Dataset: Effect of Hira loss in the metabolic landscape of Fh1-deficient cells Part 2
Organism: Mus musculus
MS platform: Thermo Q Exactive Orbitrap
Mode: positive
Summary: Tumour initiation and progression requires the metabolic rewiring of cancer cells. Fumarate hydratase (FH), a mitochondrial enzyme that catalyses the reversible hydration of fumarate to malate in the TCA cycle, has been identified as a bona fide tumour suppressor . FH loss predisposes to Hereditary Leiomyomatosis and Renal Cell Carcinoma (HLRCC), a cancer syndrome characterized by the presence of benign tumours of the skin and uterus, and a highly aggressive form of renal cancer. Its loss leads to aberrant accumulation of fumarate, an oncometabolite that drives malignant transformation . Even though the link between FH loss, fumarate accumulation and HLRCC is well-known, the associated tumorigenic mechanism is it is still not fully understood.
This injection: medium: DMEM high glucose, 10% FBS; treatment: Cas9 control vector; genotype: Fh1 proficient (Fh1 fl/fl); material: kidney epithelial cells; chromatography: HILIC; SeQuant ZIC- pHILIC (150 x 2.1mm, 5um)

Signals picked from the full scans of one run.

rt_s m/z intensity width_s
302 446.168 5.9e5 58
302 656.252 5.0e5 103
302 212.103 4.9e5 69
302 382.200 3.7e5 80
302 150.041 3.2e5 16
302 212.065 1.4e5 53
304 88.076 6.0e5 5
304 212.081 2.3e5 26
305 730.537 1.5e5 10
306 119.016 3.3e5 15
306 447.159 2.9e5 45
306 198.185 1.4e5 54
307 177.069 1.1e6 24
307 123.055 8.2e5 73
307 98.984 5.1e5 24
307 212.180 1.6e5 26
307 136.112 1.5e5 68
307 150.009 1.2e5 6
309 213.123 5.3e5 66
309 235.154 1.8e5 64
310 536.165 2.5e5 13
310 332.005 2.4e5 67
310 452.656 1.6e5 20
311 79.021 9.0e5 34
311 188.061 2.4e5 14
311 144.066 1.3e5 62
311 136.043 1.2e5 19
313 243.053 2.2e5 21
314 114.091 1.0e6 13
314 221.092 4.1e5 21
314 186.222 1.2e5 8
315 146.060 1.4e6 20
315 144.081 7.8e5 16
315 205.107 4.0e5 19
315 188.079 2.6e5 19
315 431.168 2.3e5 18
315 143.073 1.7e5 16
315 205.084 1.5e5 13
315 189.067 1.3e5 18
315 185.128 1.2e5 46
315 212.177 1.2e5 6
315 177.054 1.2e5 48
316 118.065 6.7e5 19
316 170.117 3.3e5 19
316 443.229 3.1e5 20
316 587.307 1.5e5 19
318 409.187 1.4e6 15
318 227.079 8.6e5 19
318 212.084 6.0e5 115
318 206.095 4.0e5 16
318 246.124 3.0e5 15
318 398.174 1.5e5 20
318 533.095 1.2e5 13
318 607.322 1.2e5 10
319 132.081 6.5e5 18
319 157.061 5.7e5 33
319 199.105 4.1e5 14
319 170.060 3.1e5 14
319 138.055 2.6e5 24
319 404.236 2.1e5 71
319 438.166 1.9e5 20
319 212.127 1.6e5 36
319 139.073 1.5e5 19
319 340.122 1.4e5 9
319 160.076 1.3e5 20
319 89.071 1.2e5 48
320 98.984 5.8e5 18
320 375.202 1.8e5 23
320 158.081 1.6e5 43
320 147.063 1.5e5 13
320 361.222 1.4e5 32
320 212.060 1.4e5 9
320 212.124 1.2e5 16
320 426.187 1.2e5 9
321 249.061 3.9e5 25
321 460.148 2.9e5 25
321 224.113 2.7e5 20
321 216.066 2.5e5 64
323 223.108 7.6e5 19
323 130.065 4.7e5 20
323 219.076 2.4e5 16
323 175.086 2.1e5 18
323 157.076 1.9e5 16
323 218.092 1.6e5 19
323 158.084 1.6e5 8
323 222.097 1.5e5 56
323 134.081 1.5e5 21
324 114.066 6.6e5 122
324 257.124 2.6e5 30
325 111.055 2.5e5 66
325 212.081 2.0e5 24
325 188.064 1.3e5 9
325 405.200 1.2e5 30
326 139.050 9.6e5 30
326 112.051 3.7e5 8
328 228.098 5.3e5 33
328 111.067 2.8e5 90
328 99.055 1.5e5 67
329 401.195 1.5e5 44
330 114.091 1.0e6 13
330 204.134 5.5e5 28
330 427.154 1.6e5 49
330 200.172 1.4e5 62
333 258.108 1.8e5 18
333 254.994 1.2e5 39
333 253.179 1.2e5 32
334 455.180 2.4e5 15
334 276.119 1.8e5 29
334 486.281 1.5e5 49
335 112.051 8.3e5 15
335 88.076 5.6e5 24
335 342.202 2.9e5 49
335 242.158 1.2e5 48
337 315.158 7.0e5 42
337 98.984 5.2e5 11
337 276.196 4.1e5 69
337 205.118 3.9e5 20
337 477.163 3.3e5 18
337 266.075 2.8e5 18
337 210.134 2.6e5 47
337 256.165 1.6e5 61
337 212.181 1.4e5 49
338 102.128 9.8e5 27
338 279.159 2.4e5 112
339 182.048 3.9e5 24
339 147.076 1.4e5 35
342 240.142 3.4e5 103
342 212.068 1.3e5 10
344 88.076 5.1e5 13
344 204.087 3.8e5 58
345 186.076 1.5e5 45
348 195.088 4.1e5 101
348 212.125 1.4e5 24
348 359.184 1.4e5 23
349 127.050 1.1e5 19
350 196.080 3.0e5 105
352 421.200 1.6e5 14
352 158.117 1.3e5 35
352 786.598 1.3e5 32
353 88.076 5.1e5 6
353 446.084 4.6e5 28
353 288.253 3.7e5 111
353 203.139 3.2e5 28
353 401.247 1.8e5 71
353 191.110 1.7e5 64
353 227.114 1.7e5 29
353 222.170 1.4e5 71
354 228.123 6.9e5 37
354 244.079 4.7e5 34
354 520.311 3.7e5 34
354 118.050 2.3e5 18
354 501.300 2.1e5 29
354 455.166 1.6e5 27
354 112.087 1.4e5 52
354 246.133 1.3e5 10
354 144.102 1.2e5 35
354 357.202 1.2e5 25
355 118.081 6.1e5 16
355 444.087 4.0e5 32
355 329.174 2.8e5 34
355 118.081 2.6e5 20
355 270.148 2.5e5 19
355 332.185 2.4e5 66
355 288.225 1.4e5 52
355 294.181 1.3e5 14
357 166.072 3.8e5 18
357 118.122 3.0e5 6
357 430.255 2.6e5 33
357 494.214 2.3e5 42
357 422.238 1.7e5 29
357 198.112 1.2e5 38
358 377.195 2.0e5 15
358 224.113 1.9e5 13
358 760.583 1.9e5 35
358 410.184 1.8e5 31
358 118.096 1.7e5 19
358 373.138 1.3e5 23
359 116.071 7.4e5 6
359 464.249 3.3e5 33
359 472.232 2.6e5 46
359 118.069 2.1e5 8
359 126.131 1.7e5 18
359 209.069 1.5e5 30
359 188.054 1.3e5 10
359 162.112 1.3e5 11
361 118.082 1.0e6 16
361 73.084 9.1e5 21
361 283.126 5.0e5 35
361 88.076 4.7e5 15
361 118.071 1.9e5 14
361 87.044 1.4e5 14
361 433.283 1.2e5 21
362 128.142 1.7e5 5
362 138.066 1.6e5 91
362 521.315 1.4e5 30
362 319.054 1.4e5 10
362 118.065 1.3e5 8
362 295.129 1.3e5 10
362 448.081 1.2e5 33
362 172.110 1.2e5 23
363 177.087 3.2e5 30
363 126.140 1.9e5 21
363 608.385 1.6e5 6
363 199.069 1.4e5 13
363 388.196 1.2e5 15
364 500.296 7.3e5 34
364 422.184 2.5e5 33
364 273.048 1.5e5 14
364 235.092 1.5e5 13
364 516.196 1.2e5 9
366 257.074 9.3e5 14
366 193.095 5.7e5 25
366 96.081 4.7e5 21
366 352.171 2.2e5 15
366 103.125 2.0e5 11
366 109.076 1.9e5 25
366 162.050 1.8e5 24
366 80.049 1.6e5 28
366 170.099 1.4e5 18
366 107.070 1.1e5 24
367 130.159 5.2e5 21
367 118.092 4.2e5 21
367 468.162 3.6e5 15
367 118.072 3.0e5 9
367 118.098 2.7e5 9
367 438.378 1.4e5 13
368 125.130 1.1e6 21
368 167.163 6.2e5 21
368 118.094 2.5e5 15
368 118.102 1.9e5 16
368 160.116 1.9e5 21
368 127.133 1.5e5 18
369 505.221 2.2e5 33
369 218.113 1.9e5 24
369 318.154 1.3e5 10
369 224.128 1.2e5 13
371 126.133 2.7e5 18
371 79.125 1.9e5 21
372 125.071 2.5e5 21
372 394.352 1.2e5 14
373 70.065 4.1e5 5
374 364.268 5.0e5 19
374 171.090 2.7e5 20
374 170.117 1.5e5 15
374 212.064 1.3e5 6
376 381.180 4.3e5 21
376 384.179 2.0e5 35
376 143.082 2.0e5 14
376 170.085 1.8e5 15
376 122.071 1.7e5 18
376 508.346 1.7e5 18
376 212.009 1.4e5 8
376 454.134 1.3e5 15
376 147.076 1.3e5 10
376 452.137 1.2e5 20
377 98.984 5.0e5 30
377 157.170 2.5e5 91
377 342.202 1.6e5 9
377 129.139 1.2e5 23
377 212.128 1.2e5 24
377 424.186 1.2e5 5
378 117.068 3.7e5 5
378 208.162 1.7e5 24
378 403.162 1.4e5 10
379 174.992 2.0e5 26
379 461.139 1.6e5 13
381 88.076 5.5e5 38
381 657.254 1.3e5 10
381 240.170 1.2e5 19
383 192.074 7.3e5 25
384 371.122 2.5e5 10
384 216.066 2.0e5 19
386 160.097 2.7e5 23
386 482.405 1.4e5 5
386 420.222 1.3e5 33
387 195.123 2.4e5 94
387 286.176 1.7e5 23
387 253.179 1.6e5 19
387 443.074 1.3e5 30
388 116.064 6.5e5 10
388 116.107 5.2e5 15
388 90.091 4.5e5 50
388 116.078 3.8e5 11
388 355.205 2.1e5 6
388 445.666 1.4e5 14
389 160.034 3.2e5 30
389 191.128 1.8e5 10
389 344.034 1.6e5 25
389 355.186 1.5e5 33
391 329.154 2.2e5 38
391 101.071 1.6e5 8
391 394.352 1.2e5 23
392 203.139 2.9e5 11
392 337.983 1.9e5 6
392 506.347 1.5e5 13
393 328.162 7.6e5 39
393 518.296 6.7e5 35
393 462.233 3.0e5 6
393 253.115 2.2e5 9
393 245.149 1.7e5 20
393 112.087 1.6e5 13
394 231.134 8.9e5 21
394 138.052 6.9e5 23
394 368.166 2.0e5 21
394 608.384 1.9e5 8
394 453.046 1.9e5 13
396 79.021 1.0e6 19
396 116.055 5.5e5 18
396 309.148 5.4e5 39
396 335.985 2.0e5 19
397 116.088 4.7e5 18
398 116.106 1.1e6 19
398 498.281 8.2e5 35
398 116.103 6.7e5 9
398 212.105 2.1e5 8
398 98.060 1.9e5 16
398 547.072 1.8e5 18
400 116.080 8.4e5 21
400 117.077 5.6e5 14
400 156.102 5.5e5 25
400 81.045 3.5e5 161
400 519.299 2.1e5 21
400 219.019 1.5e5 14
401 79.021 1.0e6 34
401 116.050 4.6e5 16
401 116.090 3.0e5 11
401 158.100 2.5e5 23
402 354.202 9.2e5 40
402 116.092 4.2e5 10
402 136.021 4.2e5 230
402 122.096 1.4e5 13
403 116.053 4.5e5 13
403 451.048 1.6e5 16
405 444.068 7.6e5 35
405 117.091 2.1e5 10
406 102.128 1.2e6 65
406 116.085 1.2e6 14
406 116.087 4.5e5 13
406 288.203 2.7e5 29
406 408.209 2.4e5 59
406 428.239 1.8e5 23
407 442.071 7.8e5 34
407 282.119 6.5e5 28
407 146.092 1.7e5 18
407 240.170 1.3e5 8
408 499.284 2.1e5 14
408 101.071 2.1e5 31
410 549.070 1.7e5 8
411 113.107 7.1e5 18
412 99.055 1.6e5 33
412 212.061 1.3e5 14
413 95.060 2.5e5 45
413 118.122 1.2e5 14
415 114.091 1.0e6 60
415 73.065 1.3e5 31
416 117.068 3.3e5 8
416 150.058 2.0e5 43
416 143.081 1.2e5 34
417 134.081 7.9e5 10
417 431.197 2.2e5 56
418 162.112 1.2e6 8
421 88.076 5.7e5 25
421 157.170 2.2e5 53
421 284.099 1.5e5 23
422 134.081 1.0e6 6
422 98.984 5.3e5 45
422 127.087 1.5e5 50
422 229.155 1.2e5 26
423 298.096 3.8e5 63
423 177.054 1.4e5 38
425 114.091 1.0e6 83
425 401.195 2.8e5 13
425 656.252 2.2e5 26
425 163.053 1.8e5 53
427 423.183 1.2e6 25
428 134.081 7.8e5 13
428 315.158 6.7e5 26
428 117.074 5.4e5 11
428 447.160 1.2e5 16
428 185.128 1.2e5 41
430 212.130 2.0e5 14
431 292.035 3.1e5 33
431 342.202 2.1e5 29
431 212.008 1.8e5 5
432 212.059 2.9e5 7
433 124.087 5.6e5 9
433 136.062 4.2e5 40
433 212.134 1.3e5 7
435 79.021 7.4e5 4
435 212.109 3.6e5 50
435 212.074 2.0e5 10
435 334.172 2.0e5 20
437 147.044 1.3e6 6
437 119.049 1.0e6 6
437 121.065 2.0e5 7
437 153.139 1.5e5 21
437 280.165 1.2e5 31
438 212.105 9.5e5 15
438 189.123 4.7e5 22
438 339.621 2.8e5 20
